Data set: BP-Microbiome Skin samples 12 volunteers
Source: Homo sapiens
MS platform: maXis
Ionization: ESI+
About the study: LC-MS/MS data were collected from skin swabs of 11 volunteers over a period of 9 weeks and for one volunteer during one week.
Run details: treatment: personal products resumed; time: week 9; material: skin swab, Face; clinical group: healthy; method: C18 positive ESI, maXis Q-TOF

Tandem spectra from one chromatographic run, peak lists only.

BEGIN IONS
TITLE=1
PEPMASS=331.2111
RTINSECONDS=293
99.0802 28
114.0922 22
118.0846 28
123.0812 29
143.1028 61
149.0606 100
149.0922 35
167.0761 32
171.1373 29
172.1061 22
189.1106 94
213.8932 23
223.2089 34
259.2052 22
279.1966 35
287.2043 41
295.1936 24
296.2391 22
311.7063 30
312.2365 23
313.2112 47
329.2748 23
END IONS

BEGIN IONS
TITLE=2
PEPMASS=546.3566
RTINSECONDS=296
97.0995 77
133.0815 80
141.1352 75
144.0765 76
153.0922 89
155.1010 81
168.1055 66
191.7891 70
199.0644 65
227.1705 99
233.1206 65
277.2326 85
294.0499 83
404.1689 77
411.2697 76
417.2675 71
430.2586 100
491.3036 74
516.3104 74
526.9938 89
527.3134 66
532.3146 69
END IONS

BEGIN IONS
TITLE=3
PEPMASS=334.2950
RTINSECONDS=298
89.0558 36
121.0671 40
131.0716 39
149.0578 39
150.0599 78
166.0448 34
173.1195 39
176.0700 32
181.1223 32
192.1032 36
202.1193 37
226.1888 30
229.1223 36
240.1540 43
254.2489 34
279.2256 32
291.1902 37
298.2065 44
299.2785 32
316.2846 49
319.2874 38
334.2994 100
END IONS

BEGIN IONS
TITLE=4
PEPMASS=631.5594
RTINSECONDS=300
97.0290 32
166.0909 43
199.1317 34
215.1248 33
221.1406 41
236.1077 36
237.2301 38
256.1733 42
271.1724 33
280.2736 64
313.2420 37
316.2835 100
319.1843 48
327.2470 43
338.2707 47
339.2733 42
363.2224 39
431.2117 33
436.8816 36
445.2859 33
489.1942 36
573.1750 36
END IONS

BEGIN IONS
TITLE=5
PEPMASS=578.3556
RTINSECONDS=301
102.0666 51
124.0778 46
135.0823 51
146.0950 100
155.0935 68
175.0972 77
176.1510 55
177.1096 79
189.1224 44
204.1364 52
207.0724 48
209.9861 57
221.1329 49
257.0840 52
263.3113 44
265.1694 44
372.2186 48
419.2418 49
521.3183 47
533.1450 47
546.3676 48
576.3192 50
END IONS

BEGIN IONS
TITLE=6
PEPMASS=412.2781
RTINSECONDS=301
137.0976 100
137.1302 57
183.1020 45
207.1268 72
213.0682 54
219.1319 48
225.1614 63
231.1366 63
234.1475 54
240.1569 60
243.0925 66
263.7857 46
333.2075 54
349.1202 59
349.1945 56
351.2256 61
376.1795 60
379.2510 48
395.1712 60
395.2050 48
397.2557 70
412.2821 54
END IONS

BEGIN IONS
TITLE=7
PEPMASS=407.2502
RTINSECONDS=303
98.1012 24
119.0826 21
122.0402 19
125.0986 21
165.1188 23
177.0970 22
187.1348 24
193.1212 19
206.1924 24
215.0403 22
247.0855 20
255.1276 24
262.9245 20
284.0529 25
295.2238 22
345.8187 20
351.1328 22
354.2202 20
389.2267 20
391.2452 21
405.2288 21
407.2506 100
END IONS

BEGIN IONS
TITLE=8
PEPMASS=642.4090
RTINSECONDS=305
87.0430 43
102.0715 54
117.0924 40
133.0839 91
140.0650 49
161.1174 49
168.1082 44
177.1155 43
212.1342 51
221.1525 43
243.1515 41
281.1656 42
283.2657 100
324.1796 51
353.2294 41
371.2262 47
403.2623 50
415.2058 45
463.3336 47
539.3369 49
581.2802 49
593.3823 41
END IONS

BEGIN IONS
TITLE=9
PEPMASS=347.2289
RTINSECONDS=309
96.0894 75
105.0383 67
135.0616 45
169.1174 51
171.0983 48
179.1079 49
203.1333 70
226.1469 70
259.1633 53
265.1857 49
287.1976 84
287.2313 58
288.1923 51
310.2515 49
312.2225 53
324.2511 52
328.2907 54
330.3073 70
345.0538 48
345.2112 51
345.2754 62
347.2258 100
END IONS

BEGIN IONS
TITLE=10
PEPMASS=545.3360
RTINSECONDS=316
87.0412 46
89.0610 36
107.0507 34
133.0856 100
134.1092 38
142.0890 39
146.0913 90
147.1205 32
155.0967 37
175.1053 33
177.1131 52
190.1193 31
221.1340 49
233.1480 31
243.1485 31
256.8325 38
324.2369 38
387.1197 32
442.3629 32
493.2700 35
511.2909 42
545.3373 39
END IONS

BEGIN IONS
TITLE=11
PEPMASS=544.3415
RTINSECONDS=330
121.1020 57
142.0932 60
151.0721 57
155.0984 76
168.1055 59
209.1573 73
211.1660 70
261.0388 73
305.0908 72
316.1619 78
321.2012 70
354.8788 69
369.1873 66
412.2296 63
444.3215 58
464.3072 60
486.9279 62
489.3788 62
507.3669 100
507.4993 65
508.3909 66
509.2832 64
END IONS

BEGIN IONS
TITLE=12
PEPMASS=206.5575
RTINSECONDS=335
101.0329 23
105.0335 100
106.0378 20
115.0732 22
147.9825 14
160.9887 23
179.0018 21
195.0466 16
195.0820 14
196.1246 24
197.0139 61
204.0515 17
END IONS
